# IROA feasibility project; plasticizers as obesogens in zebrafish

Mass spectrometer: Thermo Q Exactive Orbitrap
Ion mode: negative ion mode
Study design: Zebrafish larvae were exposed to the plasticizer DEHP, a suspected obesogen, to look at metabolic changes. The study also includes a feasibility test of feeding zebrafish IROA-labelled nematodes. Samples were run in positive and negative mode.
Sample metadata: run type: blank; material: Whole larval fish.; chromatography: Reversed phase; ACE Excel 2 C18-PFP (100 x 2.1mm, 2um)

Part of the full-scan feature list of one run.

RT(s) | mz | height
427 | 137.047 | 1.8e4
427 | 171.067 | 1.7e4
427 | 92.007 | 7.8e4
427 | 155.046 | 5.3e4
427 | 135.020 | 2.5e4
427 | 167.046 | 1.7e4
427 | 95.025 | 5.7e4
428 | 124.028 | 3.3e4
428 | 92.025 | 1.0e5
428 | 112.989 | 4.6e4
428 | 101.035 | 1.9e4
428 | 180.041 | 4.5e4
428 | 166.062 | 3.5e4
428 | 139.051 | 3.3e4
428 | 194.056 | 2.8e4
428 | 288.120 | 8.6e4
428 | 108.020 | 8.6e4
428 | 280.102 | 4.4e4
428 | 82.029 | 2.8e4
428 | 237.063 | 1.7e4
429 | 89.075 | 4.0e4
430 | 119.025 | 2.9e4
430 | 120.020 | 1.9e4
430 | 95.024 | 5.4e4
430 | 263.113 | 1.8e4
430 | 92.007 | 7.0e4
430 | 88.966 | 3.3e4
431 | 184.072 | 1.7e4
431 | 231.087 | 3.4e4
432 | 92.025 | 1.2e5
432 | 107.025 | 1.1e5
432 | 272.124 | 5.9e4
432 | 95.025 | 5.8e4
432 | 121.041 | 3.9e4
432 | 89.010 | 3.2e4
432 | 264.107 | 2.7e4
432 | 112.040 | 1.7e4
432 | 157.062 | 1.6e4
432 | 162.031 | 1.6e4
432 | 91.030 | 2.2e4
432 | 221.068 | 1.7e4
432 | 150.031 | 3.7e4
433 | 92.007 | 7.3e4
434 | 219.088 | 6.2e4
434 | 244.130 | 1.6e4
436 | 201.077 | 2.6e4
436 | 91.030 | 2.2e4
436 | 128.959 | 1.8e4
436 | 127.996 | 1.7e4
436 | 84.990 | 6.7e4
436 | 87.008 | 5.5e4
437 | 112.989 | 4.9e4
437 | 231.087 | 3.8e4
437 | 176.952 | 1.7e4
437 | 162.839 | 3.4e4
438 | 245.103 | 5.3e4
438 | 189.983 | 2.7e4
438 | 89.010 | 2.5e4
439 | 143.071 | 1.4e5
439 | 187.061 | 1.1e5
439 | 255.049 | 2.0e4
439 | 157.051 | 2.0e4
439 | 164.927 | 1.7e5
439 | 92.007 | 7.7e4
439 | 180.900 | 1.8e4
440 | 122.036 | 1.4e5
440 | 136.051 | 1.0e5
441 | 140.047 | 6.8e4
441 | 288.120 | 2.4e4
441 | 318.130 | 1.9e4
441 | 260.125 | 1.8e4
441 | 245.103 | 5.5e4
441 | 114.936 | 4.2e4
442 | 136.863 | 1.3e5
442 | 123.902 | 9.2e4
442 | 125.900 | 6.6e4
442 | 91.030 | 2.6e4
442 | 116.934 | 2.3e4
442 | 182.921 | 2.1e4
442 | 99.019 | 7.9e4
442 | 180.923 | 2.8e4
442 | 146.036 | 1.8e4
443 | 89.010 | 2.3e4
443 | 138.860 | 1.7e4
443 | 202.992 | 1.9e4
444 | 238.931 | 1.7e4
444 | 166.924 | 5.5e4
444 | 88.966 | 2.1e4
446 | 199.062 | 2.4e4
447 | 90.998 | 1.6e4
447 | 92.007 | 7.4e4
447 | 112.989 | 4.6e4
448 | 232.915 | 2.8e4
449 | 263.113 | 1.8e4
449 | 164.957 | 6.0e4
449 | 217.108 | 2.5e4
450 | 226.928 | 2.2e4
450 | 203.093 | 1.9e4
450 | 212.086 | 1.6e4
451 | 278.134 | 1.7e4
451 | 158.979 | 8.7e4
451 | 180.973 | 1.4e5
451 | 244.130 | 2.2e4
452 | 231.087 | 5.8e4
452 | 214.082 | 4.4e4
452 | 146.939 | 1.0e5
452 | 304.914 | 6.4e4
452 | 225.038 | 2.6e4
452 | 102.949 | 1.7e4
452 | 175.960 | 7.8e4
452 | 92.007 | 7.3e4
453 | 190.928 | 1.2e5
453 | 169.051 | 4.7e4
453 | 125.061 | 2.0e4
453 | 278.134 | 1.6e4
453 | 286.152 | 3.4e4
453 | 363.235 | 1.8e4
453 | 92.025 | 8.9e4
453 | 99.019 | 7.3e4
453 | 203.056 | 2.1e4
454 | 89.991 | 9.5e4
454 | 316.947 | 2.6e4
454 | 172.097 | 4.3e4
455 | 112.989 | 4.9e4
455 | 133.052 | 1.8e4
455 | 245.103 | 7.2e4
455 | 131.071 | 3.8e4
456 | 84.990 | 5.2e4
456 | 372.902 | 1.9e4
456 | 263.113 | 2.6e4
457 | 176.960 | 3.5e4
457 | 310.930 | 5.8e4
457 | 178.948 | 5.3e4
457 | 378.919 | 2.3e4
457 | 275.150 | 1.7e4
457 | 215.092 | 2.3e4
457 | 248.960 | 6.5e4
457 | 129.976 | 3.6e4
457 | 270.145 | 3.5e4
457 | 262.128 | 3.1e4
457 | 114.990 | 2.9e4
457 | 197.963 | 2.5e4
458 | 132.057 | 2.3e4
458 | 161.046 | 2.0e4
458 | 342.076 | 6.3e4
458 | 95.025 | 5.5e4
458 | 187.061 | 4.3e4
458 | 291.079 | 3.3e4
458 | 130.041 | 3.0e4
458 | 404.046 | 2.5e4
458 | 150.067 | 2.4e4
458 | 121.944 | 1.7e4
458 | 264.060 | 1.5e5
458 | 336.060 | 1.4e5
458 | 99.019 | 8.1e4
458 | 134.036 | 5.9e4
458 | 96.009 | 4.2e4
458 | 318.079 | 3.2e4
458 | 497.161 | 3.1e4
458 | 273.083 | 2.7e4
458 | 76.030 | 2.5e4
458 | 228.083 | 2.1e4
458 | 149.046 | 2.1e4
458 | 504.178 | 2.0e4
458 | 233.102 | 2.0e4
458 | 199.061 | 1.9e4
458 | 352.032 | 1.9e4
458 | 288.120 | 1.9e4
458 | 193.073 | 1.9e4
458 | 161.082 | 1.9e4
459 | 152.047 | 1.4e5
459 | 511.198 | 7.1e4
459 | 116.050 | 6.7e4
459 | 124.051 | 6.2e4
459 | 80.974 | 4.2e4
459 | 231.087 | 3.2e4
459 | 258.109 | 3.2e4
459 | 154.062 | 3.1e4
459 | 672.302 | 3.1e4
459 | 503.177 | 2.4e4
459 | 189.077 | 2.4e4
459 | 326.060 | 2.2e4
459 | 304.077 | 1.6e4
459 | 242.078 | 1.1e5
459 | 252.106 | 1.0e5
459 | 92.007 | 8.5e4
459 | 181.014 | 7.8e4
459 | 204.088 | 6.1e4
459 | 312.096 | 6.0e4
459 | 87.008 | 5.7e4
459 | 126.031 | 5.1e4
459 | 148.051 | 5.0e4
459 | 273.098 | 4.8e4
459 | 666.283 | 4.2e4
459 | 175.062 | 3.7e4
459 | 673.303 | 3.4e4
459 | 243.087 | 3.3e4
459 | 302.089 | 3.2e4
459 | 228.099 | 2.8e4
459 | 217.072 | 2.5e4
459 | 244.075 | 2.4e4
459 | 199.007 | 2.4e4
459 | 123.056 | 2.3e4
459 | 178.062 | 2.2e4
459 | 903.394 | 2.0e4
459 | 257.104 | 1.9e4
459 | 410.191 | 1.9e4
459 | 75.030 | 1.9e4
459 | 241.072 | 1.9e4
459 | 181.073 | 1.7e4
459 | 459.184 | 1.7e4
459 | 131.999 | 1.7e4
459 | 679.317 | 1.7e4
459 | 209.068 | 1.7e4
459 | 225.063 | 1.7e4
459 | 440.191 | 1.7e4
459 | 450.227 | 1.8e5
459 | 215.116 | 1.7e5
459 | 109.041 | 1.5e5
459 | 505.182 | 1.2e5
459 | 124.077 | 1.2e5
459 | 442.205 | 1.1e5
459 | 259.119 | 9.8e4
459 | 212.112 | 9.5e4
459 | 519.215 | 8.2e4
459 | 252.093 | 7.8e4
459 | 674.299 | 7.3e4
459 | 326.096 | 7.3e4
459 | 680.317 | 6.1e4
459 | 430.244 | 5.5e4
459 | 334.079 | 5.1e4
459 | 310.107 | 4.9e4
459 | 133.014 | 4.2e4
459 | 76.030 | 3.8e4
459 | 418.210 | 3.6e4
459 | 230.114 | 3.6e4
459 | 185.082 | 3.2e4
459 | 131.036 | 3.0e4
459 | 412.203 | 2.9e4
459 | 179.057 | 2.8e4
459 | 259.082 | 2.8e4
459 | 427.239 | 2.7e4
459 | 191.057 | 2.6e4
459 | 169.126 | 2.5e4
459 | 339.166 | 2.4e4
459 | 419.217 | 2.1e4
459 | 501.169 | 2.0e4
459 | 349.091 | 1.9e4
459 | 459.258 | 1.0e5
459 | 132.995 | 8.3e4
459 | 164.047 | 4.9e4
459 | 688.339 | 4.6e4
459 | 473.221 | 4.5e4
459 | 117.019 | 3.9e4
459 | 94.980 | 3.7e4
459 | 236.102 | 3.5e4
459 | 170.057 | 3.2e4
459 | 210.973 | 3.1e4
459 | 152.100 | 2.8e4
459 | 271.141 | 2.7e4
459 | 212.104 | 2.4e4
459 | 249.093 | 2.2e4
459 | 509.186 | 2.1e4
459 | 518.213 | 1.9e4
459 | 449.221 | 1.9e4
459 | 911.405 | 1.9e4
459 | 144.992 | 1.7e4
459 | 148.954 | 1.6e4
460 | 513.198 | 1.3e5
460 | 280.107 | 9.4e4
460 | 120.057 | 4.4e4
460 | 481.239 | 4.4e4
460 | 312.116 | 4.1e4
460 | 229.071 | 2.3e4
460 | 458.252 | 2.1e4
460 | 82.954 | 1.9e4
460 | 287.114 | 1.9e4
460 | 176.046 | 1.8e4
460 | 116.035 | 1.0e5
460 | 214.445 | 4.7e4
460 | 213.789 | 3.4e4
460 | 334.047 | 3.0e4
460 | 360.049 | 2.9e4
460 | 290.136 | 1.9e4
460 | 350.093 | 1.4e5
460 | 299.097 | 7.6e4
460 | 97.004 | 7.3e4
460 | 343.074 | 3.5e4
460 | 271.073 | 2.5e4
460 | 388.067 | 2.3e4
460 | 581.184 | 2.2e4
460 | 368.057 | 1.7e4
460 | 244.130 | 1.7e4
460 | 112.999 | 8.4e4
460 | 412.064 | 5.7e4
461 | 340.066 | 2.3e4
461 | 418.082 | 2.2e4
461 | 275.150 | 1.9e4
461 | 245.103 | 1.0e5
461 | 92.025 | 7.9e4
461 | 152.978 | 4.8e4
461 | 197.963 | 2.3e4
461 | 232.980 | 1.9e4
461 | 171.067 | 3.0e4
462 | 107.036 | 4.9e4
462 | 218.946 | 6.8e4
462 | 215.057 | 2.0e4
463 | 270.145 | 6.9e4
463 | 262.128 | 4.0e4
463 | 127.040 | 4.0e4
463 | 328.161 | 3.5e4
463 | 320.144 | 1.9e4
463 | 218.101 | 4.4e4
464 | 290.134 | 1.5e5
464 | 226.119 | 1.1e5
464 | 366.138 | 5.8e4
464 | 240.928 | 3.0e4
464 | 297.149 | 2.9e4
464 | 358.123 | 2.4e4
464 | 334.128 | 1.8e4
464 | 201.077 | 5.7e4
465 | 225.007 | 2.6e4
465 | 247.082 | 1.9e4
467 | 102.949 | 1.6e4
468 | 146.961 | 1.4e5
468 | 131.071 | 3.9e4
468 | 185.082 | 1.6e4
468 | 98.024 | 5.8e4
468 | 95.025 | 4.1e4
469 | 91.030 | 1.8e4
469 | 316.100 | 4.8e4
469 | 292.106 | 3.4e4
469 | 294.104 | 3.3e4
469 | 286.088 | 1.8e4
469 | 217.094 | 1.7e4
469 | 324.117 | 1.1e5
469 | 225.116 | 9.1e4
469 | 99.019 | 4.9e4
469 | 302.135 | 4.1e4
469 | 386.089 | 3.4e4
469 | 256.129 | 2.2e4
469 | 392.105 | 2.1e4
469 | 138.067 | 1.7e4
470 | 203.056 | 2.9e4
471 | 201.077 | 5.5e4
471 | 143.071 | 2.2e4
471 | 203.092 | 2.7e4
471 | 181.048 | 4.6e4
472 | 227.092 | 1.9e4
473 | 99.019 | 4.2e4
473 | 180.900 | 1.7e4
473 | 238.931 | 1.9e4
473 | 136.932 | 1.7e4
474 | 160.842 | 4.3e4
474 | 372.902 | 1.9e4
474 | 125.061 | 4.8e4
474 | 169.051 | 4.5e4
474 | 162.839 | 4.2e4
474 | 170.871 | 1.7e4
474 | 230.956 | 1.6e4
476 | 137.024 | 8.9e4
476 | 232.915 | 3.2e4
476 | 328.111 | 3.0e4
476 | 188.994 | 2.0e4
476 | 320.095 | 1.7e4
477 | 252.106 | 1.4e5
477 | 127.077 | 7.8e4
477 | 171.067 | 4.8e4
477 | 259.121 | 3.2e4
477 | 304.914 | 6.4e4
477 | 239.054 | 2.2e4
477 | 290.135 | 2.1e4
477 | 214.119 | 2.0e4
477 | 169.087 | 1.6e4
477 | 90.998 | 2.0e4
478 | 226.928 | 2.1e4
478 | 92.025 | 6.7e4
478 | 98.024 | 5.1e4
478 | 72.992 | 5.8e4
479 | 231.932 | 1.8e4
479 | 213.077 | 1.7e4
479 | 258.110 | 1.6e4
479 | 215.057 | 2.1e4
480 | 92.007 | 7.1e4
480 | 72.992 | 5.1e4
481 | 185.027 | 5.8e4
481 | 254.114 | 4.3e4
481 | 246.096 | 1.9e4
481 | 300.901 | 1.7e4
481 | 215.092 | 5.6e4
481 | 86.024 | 2.1e4
482 | 185.082 | 3.2e4
482 | 289.129 | 2.4e4
482 | 233.006 | 2.4e4
482 | 96.960 | 4.8e4
483 | 99.019 | 3.9e4
483 | 92.025 | 6.5e4
484 | 168.145 | 2.0e4
484 | 139.076 | 1.9e4
484 | 317.161 | 1.8e4
